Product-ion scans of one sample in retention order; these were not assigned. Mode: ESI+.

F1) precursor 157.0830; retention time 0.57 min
97.0296	5
97.0639	3
99.0437	9
101.9851	5
112.0754	7
115.9647	5
119.0420	4
129.0216	5
134.9517	4
136.9926	5
138.0558	5
157.0827	100

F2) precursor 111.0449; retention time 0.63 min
87.0052	9
96.0092	17
97.0084	7
97.0268	6
98.0084	14
99.0143	9
111.0429	100

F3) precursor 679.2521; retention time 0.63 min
161.0048	4
337.1041	89
338.1083	11
365.0528	4
365.0927	6
365.1345	100
366.1411	33
444.4816	5
445.5066	5
480.0680	5

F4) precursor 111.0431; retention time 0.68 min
77.9987	6
84.0201	7
87.0031	15
88.9506	9
107.0092	5
108.0850	4
111.0434	100

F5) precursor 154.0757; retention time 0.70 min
83.0507	6
85.0689	4
90.9514	8
95.0508	11
100.0299	7
105.0402	7
107.0044	8
111.0409	6
112.0943	4
113.9656	18
114.0459	20
115.0077	5
125.0601	7
131.0297	8
131.9753	13
134.0610	17
134.9412	5
135.0436	5
137.0612	7
137.0852	4
151.0307	5
154.0750	100

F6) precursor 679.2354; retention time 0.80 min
337.1044	55
338.1154	11
365.1356	100
366.1363	21
367.1471	7

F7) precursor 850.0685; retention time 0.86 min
136.0731	4
239.0757	4
336.7976	4
348.9743	4
494.0231	4
521.0095	5
563.9705	5
655.9647	9
675.9699	4
751.8130	4
808.0023	100
808.8940	5
808.9904	15
810.0149	6

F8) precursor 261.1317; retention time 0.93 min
95.0493	5
105.0382	6
115.0076	5
122.8665	4
132.1007	6
143.1111	15
148.8603	6
162.0824	8
163.0376	6
164.9434	5
169.0545	6
171.0831	11
173.0592	6
180.0858	12
184.2099	6
191.1243	5
197.0096	4
219.0211	10
219.0586	8
222.0516	5
237.1066	5
261.1309	100

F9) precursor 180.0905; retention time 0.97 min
85.0636	11
107.1002	5
118.0437	6
125.1003	15
135.0766	7
139.9580	7
141.0427	5
143.1075	12
144.0604	5
145.0371	6
151.0893	5
152.0414	5
156.0507	5
156.0700	6
161.0734	9
165.0360	6
168.0358	5
168.0768	5
171.0866	100
173.0469	9
173.0811	9
180.0898	73

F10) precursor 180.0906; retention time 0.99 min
85.0661	9
99.0460	7
105.0667	5
109.0404	8
118.0406	7
125.0929	9
139.9642	12
141.0214	5
143.1065	25
144.0589	9
157.9707	5
168.0545	13
171.0850	99
173.0515	7
180.0916	100

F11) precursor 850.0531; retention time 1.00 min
183.1044	6
245.9460	5
247.9333	5
296.9254	6
299.9287	5
416.4828	5
543.9689	10
552.4473	5
558.9429	5
563.9595	9
584.0328	6
635.9765	5
655.9726	6
656.9810	5
675.9249	5
675.9794	15
676.9804	8
807.9110	6
807.9967	100
809.0017	15
809.9865	6
850.0420	37

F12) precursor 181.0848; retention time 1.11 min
97.9686	10
109.0752	6
113.9671	5
115.9585	6
119.0497	6
123.0783	7
125.9654	6
131.9756	12
134.0161	8
137.0619	6
139.0409	6
155.9975	5
156.1404	10
157.9720	5
159.9711	14
163.0422	9
163.1109	6
165.0638	9
170.9678	5
178.0262	7
181.0826	100

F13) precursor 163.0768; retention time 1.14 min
83.0485	7
84.9624	8
105.0318	45
131.0367	6
132.9526	6
139.0547	7
139.9759	16
163.0751	100

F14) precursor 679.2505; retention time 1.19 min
224.9787	4
306.9082	5
337.1031	37
338.1068	8
365.1360	100
366.1389	31
582.5468	4

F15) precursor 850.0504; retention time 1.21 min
125.9944	5
319.9371	4
563.9763	5
634.4575	5
675.9837	5
694.0049	5
807.9993	100
809.0095	20
810.0083	5
850.0535	29

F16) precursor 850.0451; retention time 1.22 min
175.9705	6
182.9689	8
227.9243	5
263.9586	5
346.9619	5
357.9603	7
359.9560	9
429.0448	6
431.9491	10
451.9539	6
512.1812	5
543.9673	7
675.9908	15
693.9961	6
695.9819	7
761.7986	5
773.5895	5
807.8563	5
807.9957	100
808.9303	7
808.9951	10
850.0424	56

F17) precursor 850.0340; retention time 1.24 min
183.1027	5
248.9137	6
252.9573	5
299.9238	5
319.9346	5
359.9511	6
431.9546	4
543.9578	7
563.9780	4
675.9867	8
808.0013	100
809.0000	23
810.0031	5
850.0394	29

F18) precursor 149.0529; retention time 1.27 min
89.0607	5
105.0333	100
108.9584	4
125.0368	7
130.0099	8
132.0019	9
140.9490	6
146.9740	5

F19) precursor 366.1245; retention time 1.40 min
197.0160	50
205.0864	100
215.0102	34
226.8605	36
229.0468	38
237.0179	36
291.1028	50
297.1096	45
298.9540	45
303.2009	65
314.9576	40
317.0376	76
322.2126	38
336.8681	53
341.0276	40
342.9837	48
343.1432	36
349.2065	41
357.1846	41
363.9479	40
364.1528	34
364.2116	34

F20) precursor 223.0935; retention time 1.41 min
86.0961	9
97.9701	10
111.0329	8
123.0435	7
124.0459	8
127.9977	8
149.0986	7
153.0897	7
153.9648	11
159.9670	14
161.0584	7
165.0140	9
170.9591	9
172.9474	12
184.9911	8
195.1250	7
195.9724	9
200.1315	8
204.0546	13
207.9808	7
216.9675	13
223.0934	100

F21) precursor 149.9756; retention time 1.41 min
86.0044	13
88.9507	8
100.0246	8
102.9710	7
103.0548	9
104.9756	11
105.0340	100
108.9864	6
109.0681	11
116.9686	12
117.0117	12
128.0188	16
130.0463	11
131.9794	13
132.9938	6
134.9899	8
140.9827	11
145.9847	9
146.0320	10
149.9768	77

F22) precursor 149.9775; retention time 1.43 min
87.0419	11
105.0318	83
106.0403	8
120.9474	8
126.9992	11
132.0020	19
138.0441	9
138.9503	12
144.9640	11
149.9781	100

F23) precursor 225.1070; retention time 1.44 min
97.9706	9
105.0320	17
129.9906	5
134.9177	6
141.9507	6
147.9912	7
149.0565	8
155.0676	6
163.0621	5
165.0493	5
166.1302	6
173.9814	6
179.0036	5
180.1407	7
182.8991	5
184.9781	10
196.9343	6
203.0005	5
204.1450	7
212.1349	6
214.9304	9
225.1099	100

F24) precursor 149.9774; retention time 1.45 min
84.9593	8
97.9851	6
104.8991	5
105.0324	33
106.0374	6
107.0874	5
110.9882	8
122.0193	4
128.0172	4
129.0247	5
131.0854	6
131.9977	4
134.9533	5
138.0697	5
146.0303	7
149.9771	100

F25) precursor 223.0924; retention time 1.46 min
95.0877	6
96.9186	4
97.0534	7
111.9855	8
141.0194	5
141.0544	4
152.0735	7
167.8572	3
177.0772	7
178.1098	10
183.0125	10
187.9315	3
190.9629	5
201.8960	4
204.0607	7
204.0905	7
205.0801	5
205.1185	6
207.0752	5
208.9662	4
215.0237	5
223.0938	100

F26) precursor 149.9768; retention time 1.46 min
89.0570	11
95.0416	10
105.0353	100
106.0386	16
120.9453	7
128.0166	8
134.9551	9
149.9790	85

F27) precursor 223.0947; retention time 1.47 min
86.0972	6
89.0589	7
105.0348	8
106.0360	4
119.0497	9
125.0973	5
134.0976	5
141.9575	4
147.0466	5
159.9658	9
179.0031	5
181.1087	5
185.0130	6
190.9616	7
197.0107	8
199.0195	4
200.9863	5
205.0803	9
207.1453	6
212.0989	6
218.8980	7
223.0967	100

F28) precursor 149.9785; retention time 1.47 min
77.0375	6
104.9551	6
105.0328	59
121.0290	8
139.0490	8
149.9767	100

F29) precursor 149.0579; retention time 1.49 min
102.9599	1
105.0089	1
105.0321	10
118.0636	1
122.0156	1
130.0004	1
131.0025	1
135.0439	1
149.0598	100

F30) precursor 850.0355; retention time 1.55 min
91.0580	6
175.9880	4
183.9529	12
218.9887	4
245.9331	7
285.0624	4
451.9617	5
460.9955	5
543.9719	6
563.9727	5
675.9772	15
687.6282	5
807.9998	100
808.1023	5
808.9836	15

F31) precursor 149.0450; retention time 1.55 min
77.0397	13
105.0330	100
107.0855	13
122.0258	7
129.0363	8
130.0060	5

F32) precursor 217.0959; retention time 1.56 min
81.0586	8
95.0161	8
105.0349	67
120.0291	6
125.0180	6
141.0504	7
141.0919	6
144.0789	100
160.9368	7
170.0115	7
175.0171	8
178.9983	10
183.0978	64
188.0609	7
195.0506	27
197.0128	24
201.1526	10
203.0423	7
204.0581	40
207.0694	9
207.1139	8
215.0233	23

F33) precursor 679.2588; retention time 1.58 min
337.1057	57
338.1053	7
365.0761	5
365.1364	100
366.1389	25
597.9612	5

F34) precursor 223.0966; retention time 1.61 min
109.0568	41
153.1245	48
159.9677	27
166.1198	39
166.9840	25
177.8398	55
180.9989	28
195.0430	45
197.0145	24
199.9984	24
209.8439	44
217.8088	100

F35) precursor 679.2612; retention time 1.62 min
243.1040	4
337.1038	68
338.1121	18
365.0700	4
365.1368	100
366.1414	17
367.1441	7
409.0651	4
448.0431	6
567.1643	4

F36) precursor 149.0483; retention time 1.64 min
95.0886	11
97.0290	7
105.0331	100
105.9617	8
106.0374	5
108.9617	6
133.0586	12
139.9813	6
147.0523	9

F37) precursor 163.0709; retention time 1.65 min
104.0050	7
105.0299	24
106.0377	15
116.9912	9
136.0560	6
139.9485	9
139.9853	8
143.0468	11
144.0458	11
149.0466	10
158.0189	10
163.0736	100

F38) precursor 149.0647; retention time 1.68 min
77.0380	8
78.9971	10
84.9601	7
87.0415	7
88.0450	8
105.0320	100
106.0366	15
119.0375	16
140.0318	6

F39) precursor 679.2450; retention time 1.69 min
337.1042	48
338.0645	5
338.1068	6
365.0439	5
365.1350	100
366.1375	25

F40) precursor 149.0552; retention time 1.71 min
81.0653	10
84.9579	15
105.0327	100
106.0354	15
122.0173	18
128.0407	12
131.9302	12
139.0337	12
147.0457	12

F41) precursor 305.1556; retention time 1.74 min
80.1126	4
105.0319	4
119.0870	5
122.0370	4
143.0731	4
151.0370	4
179.0728	5
188.0645	4
191.1415	3
194.0672	4
227.1115	5
235.0907	5
245.0725	4
257.0746	5
275.0563	6
277.1621	3
282.0067	3
283.0386	5
295.0673	4
303.0605	4
303.1905	4
305.1578	100

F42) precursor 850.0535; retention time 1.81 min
245.9420	10
250.7296	5
319.9359	5
391.9295	4
451.9435	7
485.5168	4
543.9485	6
563.9635	4
675.9754	12
800.7261	4
807.8190	6
807.9218	5
808.0004	100
808.9994	13

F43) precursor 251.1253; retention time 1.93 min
105.0318	6
107.0477	6
113.9699	6
125.0712	5
135.0782	5
142.9994	4
145.0971	5
152.9489	6
170.0662	4
175.1292	5
177.1264	4
178.0856	4
182.9928	6
185.0788	11
189.0156	4
196.0627	5
204.0382	5
206.1162	9
216.0102	6
235.0356	5
240.9993	5
251.1260	100

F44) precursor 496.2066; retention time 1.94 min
133.0469	5
153.0525	9
154.0581	10
185.0802	100
186.0847	11
199.0643	6
229.9616	5
264.0950	7
279.0818	7
281.1021	5
301.0581	6
334.0581	7
337.1079	10
339.1235	6
347.1348	15
349.0290	5
365.1402	6
374.0220	5
387.1456	6
418.8796	6
425.0565	6
430.0634	6

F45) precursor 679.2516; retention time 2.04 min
277.0531	4
337.1028	85
338.1021	17
339.1086	4
365.0890	4
365.1364	100
366.1400	21
367.1396	4
574.0938	4

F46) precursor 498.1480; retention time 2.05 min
115.0399	12
125.0627	8
153.0552	14
154.0640	10
185.0816	100
186.0843	16
197.0819	10
209.0802	13
227.0940	11
245.0562	7
281.0591	7
281.0974	9
283.0696	7
306.0592	7
311.1261	6
317.0829	14
317.1178	8
350.9368	8
410.1565	8
450.4887	8
460.0340	8
498.1494	21

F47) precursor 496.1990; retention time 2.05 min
125.0612	9
133.0480	13
153.0562	17
174.0871	8
178.0624	7
178.1192	6
185.0802	100
186.0834	15
194.0573	12
209.0815	18
221.0778	6
227.0945	13
239.0879	7
259.0518	7
263.0912	13
268.0740	9
281.1037	11
285.0336	7
299.1272	6
306.1563	7
347.1373	15
403.0984	7

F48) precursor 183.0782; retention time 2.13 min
97.9681	38
117.9817	7
123.0781	6
125.0599	9
131.9721	17
139.9653	8
141.9576	20
148.0545	8
153.0527	8
155.0791	10
159.9707	79
161.0634	38
161.9741	10
163.0278	6
164.0708	6
165.0199	8
165.0820	11
165.9824	10
176.9811	7
177.9790	14
179.0226	6
183.0770	100

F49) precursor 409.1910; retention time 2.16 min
105.0343	14
129.0508	15
136.0773	18
149.1655	16
150.0591	16
156.1528	16
162.0689	19
163.0787	17
227.9531	14
251.1342	19
269.0919	17
279.0541	14
285.0898	17
293.1376	17
335.0951	15
388.9744	16
391.1631	16
391.1993	100
392.1771	18
398.2021	18
402.1618	15
407.2304	26

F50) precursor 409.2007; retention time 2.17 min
84.0711	5
122.0621	4
153.0138	5
161.1058	4
163.0729	4
181.0301	4
185.9819	4
210.9264	4
250.1338	4
251.1233	11
267.1116	4
315.0761	4
339.2140	5
352.8762	4
363.9915	5
365.1433	6
385.6839	4
391.1936	21
392.1918	6
398.1577	4
407.0753	5
409.2035	100

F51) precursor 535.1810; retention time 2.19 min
95.0139	9
118.0663	10
189.0422	8
247.0879	18
251.1400	12
259.0148	9
267.1625	8
269.0647	9
277.1147	12
302.1013	8
330.9858	9
337.1059	36
345.1497	10
348.1142	9
353.1420	10
381.1518	10
436.4802	13
471.0793	9
473.2328	9
496.8180	8
508.2226	10
535.1819	100

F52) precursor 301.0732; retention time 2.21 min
86.0928	4
114.0539	4
119.0087	4
144.1124	4
148.9916	4
163.1457	4
169.0875	4
175.1567	6
181.0524	4
191.0629	4
208.0726	4
217.0893	4
220.9267	5
221.1481	5
237.1239	4
253.0225	5
277.0716	4
280.0229	6
284.1632	4
297.0329	4
299.1458	14
301.0717	100

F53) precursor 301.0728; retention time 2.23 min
75.0456	6
93.0700	5
119.0912	5
147.0630	5
155.0716	6
155.1055	6
159.1143	5
161.0447	5
163.0663	6
175.1504	12
191.1367	6
219.1310	5
220.1456	5
226.0207	7
227.1074	8
228.0692	6
247.1270	6
250.0958	7
283.1558	7
290.0822	8
299.1550	6
301.0710	100

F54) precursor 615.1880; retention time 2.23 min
301.0754	12
337.1037	100
338.1099	18

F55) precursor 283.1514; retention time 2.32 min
85.0480	3
105.0169	3
147.0794	4
148.0369	4
159.0727	4
163.1136	3
167.1061	3
170.8823	4
171.2216	4
194.0394	4
196.0515	3
211.1006	4
212.1517	4
225.1185	4
236.0088	3
247.1730	4
258.9627	3
265.1400	8
266.1398	4
277.0794	4
281.1419	5
283.1498	100

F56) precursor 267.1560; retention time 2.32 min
80.0490	7
84.0883	6
98.0918	5
98.9724	6
105.0324	6
127.0705	5
164.0745	7
172.9445	5
173.0928	5
179.0083	7
200.1174	5
203.0723	7
205.1984	6
215.0289	10
223.0575	5
228.2619	7
250.0506	5
250.1127	7
251.1308	7
257.0094	5
264.0057	5
267.1550	100

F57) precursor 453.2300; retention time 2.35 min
77.0406	6
88.0366	7
149.0625	16
177.1148	6
180.0859	6
212.0978	6
222.0948	6
235.9698	8
257.0619	8
259.0012	6
297.0799	7
309.0475	7
337.1084	14
340.1356	7
371.1374	6
380.1714	6
384.4577	7
435.2213	31
436.2223	16
450.1750	7
451.2099	34
453.2271	100

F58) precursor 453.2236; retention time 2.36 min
110.0617	48
111.0485	65
141.1092	53
167.0727	50
176.1431	52
209.1158	69
274.8446	50
327.2031	50
328.1165	58
355.1984	53
360.0540	50
369.0648	45
369.1392	60
370.7110	45
379.6633	48
412.1895	60
429.0119	52
435.2162	100
435.2684	69
450.1378	47
451.0349	48
451.2145	65

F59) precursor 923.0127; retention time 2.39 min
229.9228	4
245.9367	5
247.9328	20
248.9137	4
250.9117	6
319.9341	7
321.9283	13
339.9413	8
341.9348	6
433.9416	6
451.9544	4
453.9511	10
454.9368	5
545.9582	8
565.9638	22
657.9696	6
677.9783	42
678.9705	9
789.9880	60
790.9997	10
808.0006	5
923.0140	100

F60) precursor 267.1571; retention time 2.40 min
85.1006	4
100.0465	5
123.0409	3
149.0449	4
159.0758	4
163.1062	3
167.0670	4
173.0960	3
180.0502	4
209.1204	5
210.1516	4
223.0313	6
232.1441	3
235.1128	3
238.9207	4
240.0867	4
249.1154	5
249.1492	6
253.0376	4
255.0142	3
264.9157	3
267.1586	100

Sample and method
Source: Homo sapiens
Acquired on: maXis
Sample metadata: material: feces
Study: Danone fermentation study
